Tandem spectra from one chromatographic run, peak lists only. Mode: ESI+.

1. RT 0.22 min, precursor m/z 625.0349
393.9701 / 51
413.9763 / 41
455.9878 / 42
475.9948 / 42
477.9873 / 73
540.0050 / 161
558.0151 / 54
622.0280 / 999
623.0310 / 358

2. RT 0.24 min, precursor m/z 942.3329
126.0534 / 154
127.0396 / 144
138.0549 / 476
139.0586 / 137
144.0678 / 116
145.0485 / 118
163.0575 / 184
168.0663 / 487
186.0774 / 186
197.0453 / 174
204.0865 / 999
366.1398 / 272
367.1448 / 109
587.2381 / 107

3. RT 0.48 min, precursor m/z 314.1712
158.0150 / 140
176.0258 / 168
186.0065 / 118
195.0629 / 140
207.0338 / 105
213.0724 / 134
213.1249 / 130
217.1191 / 999
218.1225 / 100
235.0389 / 197
253.0490 / 227
269.0466 / 118
271.0605 / 248
297.0408 / 209

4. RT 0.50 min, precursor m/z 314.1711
98.0603 / 145
110.0734 / 147
126.0551 / 192
136.0648 / 307
160.0301 / 179
165.0599 / 171
176.0236 / 216
180.0880 / 184
213.0743 / 216
215.1420 / 156
217.0838 / 171
217.1179 / 999
218.1192 / 152
235.0431 / 181

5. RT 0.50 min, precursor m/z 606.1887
126.0778 / 63
128.0469 / 101
141.0179 / 60
159.0302 / 73
172.0720 / 999
173.0748 / 74
217.1190 / 152
348.1041 / 665
349.1059 / 148

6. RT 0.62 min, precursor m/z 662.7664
121.0297 / 207
126.0557 / 187
138.0556 / 199
167.0339 / 402
179.0332 / 178
186.0765 / 265
189.1227 / 196
197.0452 / 262
204.0874 / 328
214.0713 / 210
270.1467 / 370
274.0916 / 999
292.1038 / 314
377.2026 / 226

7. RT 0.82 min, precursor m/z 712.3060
121.0294 / 166
138.0551 / 123
167.0356 / 385
186.0778 / 149
197.0441 / 234
204.0851 / 143
256.0817 / 118
259.1386 / 140
274.0927 / 999
275.0958 / 131
292.1030 / 253
476.2833 / 338
679.3613 / 592
680.3655 / 261

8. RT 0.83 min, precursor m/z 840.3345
138.0524 / 114
167.0358 / 139
179.0343 / 130
186.0763 / 117
197.0445 / 202
204.0867 / 266
217.1183 / 189
274.0919 / 999
275.0948 / 122
292.1023 / 230
366.1390 / 138
498.2184 / 151
622.0281 / 117
732.3364 / 291

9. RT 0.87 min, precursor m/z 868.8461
167.0339 / 185
197.0454 / 164
204.0887 / 133
217.1205 / 150
256.0842 / 79
274.0927 / 999
275.0945 / 103
292.1014 / 259
537.2319 / 100
555.2374 / 147
556.2474 / 85
573.2500 / 150
789.3599 / 247
790.3639 / 108

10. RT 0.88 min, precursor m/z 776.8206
138.0561 / 169
167.0332 / 202
197.0447 / 271
201.1250 / 156
204.0866 / 371
214.0735 / 253
274.0915 / 999
275.0970 / 150
292.1043 / 365
399.1880 / 212
417.1987 / 154
498.2565 / 240
516.2658 / 236
605.3120 / 359

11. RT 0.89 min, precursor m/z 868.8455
126.0557 / 100
167.0334 / 177
197.0466 / 160
204.0858 / 156
217.1194 / 170
256.0814 / 121
274.0922 / 999
292.1028 / 349
537.2280 / 103
555.2377 / 311
573.2515 / 291
603.2988 / 160
789.3614 / 252
790.3595 / 127

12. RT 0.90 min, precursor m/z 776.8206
138.0547 / 144
167.0346 / 364
196.0617 / 152
197.0451 / 260
204.0882 / 149
274.0921 / 999
275.0978 / 158
292.1019 / 299
399.1847 / 165
417.1989 / 168
498.2563 / 203
516.2656 / 167
605.3107 / 353
606.3129 / 169

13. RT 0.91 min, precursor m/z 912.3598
167.0338 / 238
186.0768 / 131
197.0439 / 112
204.0875 / 196
217.1190 / 137
256.0839 / 121
274.0929 / 999
275.0958 / 134
292.1012 / 343
603.2994 / 124
642.2743 / 124
660.2839 / 224
876.3940 / 235
877.3994 / 144

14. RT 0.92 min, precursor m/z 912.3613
167.0349 / 145
179.0320 / 84
186.0754 / 97
197.0443 / 166
204.0883 / 175
217.1181 / 122
256.0813 / 136
274.0923 / 999
275.0946 / 140
292.1025 / 356
642.2718 / 135
660.2824 / 319
876.3928 / 240
877.3943 / 125

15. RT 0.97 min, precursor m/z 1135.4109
126.0551 / 94
138.0560 / 181
167.0355 / 107
168.0666 / 312
179.0335 / 111
186.0767 / 119
197.0458 / 129
204.0873 / 571
256.0786 / 115
274.0926 / 999
275.0971 / 130
292.1024 / 382
366.1405 / 450
657.2323 / 133

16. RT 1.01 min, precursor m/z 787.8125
166.0508 / 230
167.0343 / 247
197.0444 / 731
204.0886 / 482
215.0539 / 371
256.0788 / 289
274.0916 / 999
292.1019 / 296
314.0863 / 245
399.1909 / 212
498.2464 / 237
516.2692 / 223
605.3157 / 712
627.2885 / 299

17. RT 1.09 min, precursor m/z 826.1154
146.0607 / 45
188.0708 / 389
189.0756 / 58
205.0970 / 119
622.0283 / 999
623.0308 / 190
624.0366 / 42

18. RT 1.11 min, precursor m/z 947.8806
112.0393 / 146
138.0574 / 130
167.0365 / 162
169.0622 / 128
179.0342 / 215
196.0613 / 170
197.0427 / 263
204.0875 / 345
256.0805 / 213
274.0929 / 999
275.0934 / 130
292.1018 / 274
657.2336 / 159
731.3100 / 186

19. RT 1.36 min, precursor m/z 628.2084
106.0641 / 224
151.0858 / 186
160.0425 / 238
167.0356 / 193
175.0867 / 395
189.0707 / 391
191.0838 / 271
261.1089 / 231
262.0837 / 206
279.1160 / 304
307.1102 / 579
324.1353 / 999
325.1385 / 200
368.1270 / 182

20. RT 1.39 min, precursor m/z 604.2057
106.0643 / 281
147.0934 / 210
151.0848 / 177
160.0435 / 371
161.0443 / 164
174.0605 / 411
175.0882 / 305
189.0720 / 157
201.1245 / 150
261.1078 / 210
262.0858 / 256
289.0996 / 159
307.1114 / 999
324.1382 / 725

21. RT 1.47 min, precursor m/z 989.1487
106.0644 / 98
151.0861 / 87
160.0431 / 70
174.0594 / 171
175.0878 / 134
191.0825 / 75
209.0943 / 89
279.1176 / 134
307.1107 / 348
308.1155 / 82
324.1375 / 999
325.1407 / 146
368.1263 / 209
369.1311 / 49

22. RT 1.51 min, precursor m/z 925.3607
126.0545 / 153
168.0669 / 133
174.0600 / 155
175.0884 / 141
204.0858 / 253
274.0900 / 243
292.1036 / 293
307.1097 / 386
324.1384 / 999
366.1364 / 146
368.1277 / 355
495.1745 / 148
534.2732 / 410
737.3491 / 157

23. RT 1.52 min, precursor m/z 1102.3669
174.0610 / 74
175.0868 / 93
191.0853 / 54
204.0855 / 48
209.0918 / 55
279.1228 / 42
306.1302 / 50
307.1113 / 146
308.1143 / 47
324.1382 / 999
325.1406 / 201
326.1342 / 75
368.1267 / 742
369.1341 / 152

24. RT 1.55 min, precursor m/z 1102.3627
116.0690 / 165
138.0549 / 144
204.0864 / 420
274.0939 / 146
279.1152 / 125
298.1357 / 119
307.1096 / 187
324.1399 / 999
325.1426 / 235
326.1402 / 138
366.1371 / 130
368.1250 / 837
369.1295 / 230
535.2827 / 116

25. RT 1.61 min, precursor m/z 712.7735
126.0549 / 344
151.0404 / 297
179.0340 / 556
182.0427 / 315
196.0636 / 407
197.0474 / 412
201.1248 / 402
204.0860 / 520
219.1349 / 399
274.0923 / 965
292.0996 / 311
316.1035 / 999
334.1154 / 307
435.2060 / 360

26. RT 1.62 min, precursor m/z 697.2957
126.0561 / 156
167.0340 / 348
168.0657 / 162
186.0762 / 173
196.0619 / 175
197.0436 / 281
204.0874 / 312
228.1341 / 235
274.0910 / 999
292.1035 / 298
316.1330 / 188
334.1407 / 150
428.2514 / 141
446.2625 / 191

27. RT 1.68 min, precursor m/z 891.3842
126.0552 / 225
138.0551 / 277
144.0654 / 252
168.0682 / 163
186.0759 / 845
204.0866 / 999
274.0888 / 248
324.1371 / 206
366.1383 / 435
472.2406 / 726
473.2432 / 214
559.2723 / 229
759.3860 / 403
760.3897 / 245

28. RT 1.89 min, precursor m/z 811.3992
121.0288 / 123
126.0545 / 213
138.0556 / 139
144.0656 / 176
167.0342 / 210
186.0766 / 336
197.0449 / 218
204.0871 / 559
215.1395 / 258
256.0804 / 124
274.0923 / 999
275.0956 / 141
292.1025 / 280
751.4329 / 220

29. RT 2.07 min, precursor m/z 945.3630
114.0366 / 43
160.0433 / 999
161.0461 / 73
162.0385 / 45
191.0816 / 104
337.2536 / 85
350.1160 / 428
351.1194 / 76
462.2662 / 316
463.2718 / 116
480.2772 / 153
498.2867 / 84

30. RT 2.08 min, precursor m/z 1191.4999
337.2531 / 104
462.2675 / 999
463.2704 / 340
464.2688 / 81
480.2770 / 655
481.2802 / 177
498.2879 / 565
499.2914 / 163
516.2974 / 140
1013.5736 / 107
1014.5797 / 72
1031.5883 / 117
1032.5911 / 68
1111.5437 / 91

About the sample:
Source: Mus musculus
Instrument: impact
Study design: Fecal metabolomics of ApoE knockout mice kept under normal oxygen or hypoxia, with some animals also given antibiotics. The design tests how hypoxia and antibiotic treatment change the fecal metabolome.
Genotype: ApoE knockout
Material: feces
Data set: ApoE-Knockout Mice Hypoxia Antibiotics
